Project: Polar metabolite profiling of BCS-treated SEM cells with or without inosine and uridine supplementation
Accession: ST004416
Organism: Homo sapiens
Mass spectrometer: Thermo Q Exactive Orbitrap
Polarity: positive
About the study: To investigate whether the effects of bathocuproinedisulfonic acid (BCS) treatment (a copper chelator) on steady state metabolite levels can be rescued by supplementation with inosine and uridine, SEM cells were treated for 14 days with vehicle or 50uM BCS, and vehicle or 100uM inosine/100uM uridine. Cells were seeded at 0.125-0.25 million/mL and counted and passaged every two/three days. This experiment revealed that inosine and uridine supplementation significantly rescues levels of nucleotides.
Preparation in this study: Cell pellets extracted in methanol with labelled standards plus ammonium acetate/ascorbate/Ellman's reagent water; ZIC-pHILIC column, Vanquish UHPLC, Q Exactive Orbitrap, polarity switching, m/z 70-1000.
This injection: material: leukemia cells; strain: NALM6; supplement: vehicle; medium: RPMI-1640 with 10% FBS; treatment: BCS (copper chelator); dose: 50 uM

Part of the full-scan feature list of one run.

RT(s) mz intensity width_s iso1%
348 769.589 6.1e4 13 -
349 173.165 3.6e5 13 -
349 134.118 2.3e5 17 -
349 261.130 1.3e5 42 -
349 203.175 1.3e5 8 -
349 200.055 9.8e4 21 -
349 108.044 9.4e4 16 -
349 237.169 8.9e4 12 -
349 171.185 8.1e4 10 -
349 256.227 7.2e4 14 -
349 518.257 7.1e4 9 -
350 166.072 8.6e5 23 -
350 116.036 8.1e5 5 -
350 241.117 4.0e5 21 -
350 132.138 3.9e5 9 -
350 116.063 3.0e5 20 -
350 778.515 2.7e5 25 -
350 109.076 1.1e5 8 -
350 658.510 7.3e4 14 -
350 244.079 7.0e4 9 -
351 242.124 7.2e5 18 -
351 166.107 3.1e5 18 -
351 242.222 2.3e5 16 -
351 122.080 1.4e5 22 -
351 533.388 1.2e5 43 -
351 103.131 1.1e5 15 -
351 752.513 1.1e5 35 -
351 350.156 1.1e5 17 -
351 839.913 8.7e4 13 -
351 502.243 7.2e4 13 -
351 459.988 6.6e4 14 -
352 428.083 9.9e5 6 -
352 410.073 8.4e5 7 -
352 117.067 8.1e5 6 -
352 128.143 4.7e5 13 -
352 116.078 3.8e5 8 -
352 228.086 2.7e5 13 -
352 488.358 2.7e5 170 -
352 366.066 2.5e5 10 -
352 158.092 1.4e5 13 -
352 621.439 1.2e5 35 -
352 267.083 1.2e5 16 -
352 428.384 9.3e4 28 -
352 748.580 8.7e4 10 -
352 709.491 8.5e4 9 -
352 792.589 7.4e4 14 -
353 817.932 3.8e5 68 -
353 118.077 3.0e5 24 -
353 359.253 2.3e5 22 -
353 393.150 1.9e5 14 -
353 343.259 1.2e5 18 -
353 179.064 1.1e5 15 -
353 546.009 9.6e4 10 -
353 175.148 8.3e4 10 -
355 501.390 3.2e5 17 36
355 512.043 1.6e5 21 -
355 577.413 1.4e5 17 -
355 512.416 8.5e4 21 -
355 121.087 7.5e4 8 -
356 75.076 9.1e5 24 -
356 117.068 8.5e5 7 -
356 420.955 7.3e5 65 -
356 286.248 1.1e5 15 -
356 71.073 7.6e4 12 -
356 534.379 7.1e4 7 -
357 157.097 4.5e5 17 -
357 501.002 1.6e5 31 -
357 846.902 1.2e5 8 -
357 141.139 1.1e5 13 -
357 198.160 1.0e5 7 -
357 420.319 9.5e4 13 -
357 744.588 9.4e4 6 -
358 450.933 8.7e5 27 19
358 121.081 6.5e5 27 -
358 544.015 5.9e5 15 23
358 229.154 5.8e5 26 15
358 466.907 3.3e5 12 -
358 518.369 2.7e5 23 -
358 118.123 2.4e5 12 -
358 206.077 1.6e5 24 -
358 779.518 1.6e5 22 -
358 570.457 1.4e5 94 -
358 514.314 1.3e5 16 -
358 506.347 1.2e5 14 -
358 136.039 1.2e5 44 -
358 448.976 1.1e5 7 -
358 380.336 9.9e4 18 -
358 84.508 9.5e4 13 -
358 294.115 9.0e4 13 -
358 150.112 8.7e4 10 -
358 147.121 8.2e4 16 -
358 370.279 7.7e4 20 -
359 116.104 8.0e5 5 8
359 157.170 5.5e5 13 -
359 614.482 1.4e5 61 -
359 469.399 1.1e5 15 -
359 445.177 9.0e4 8 -
359 199.144 8.6e4 36 -
359 120.044 8.3e4 20 -
360 836.913 9.2e5 14 43
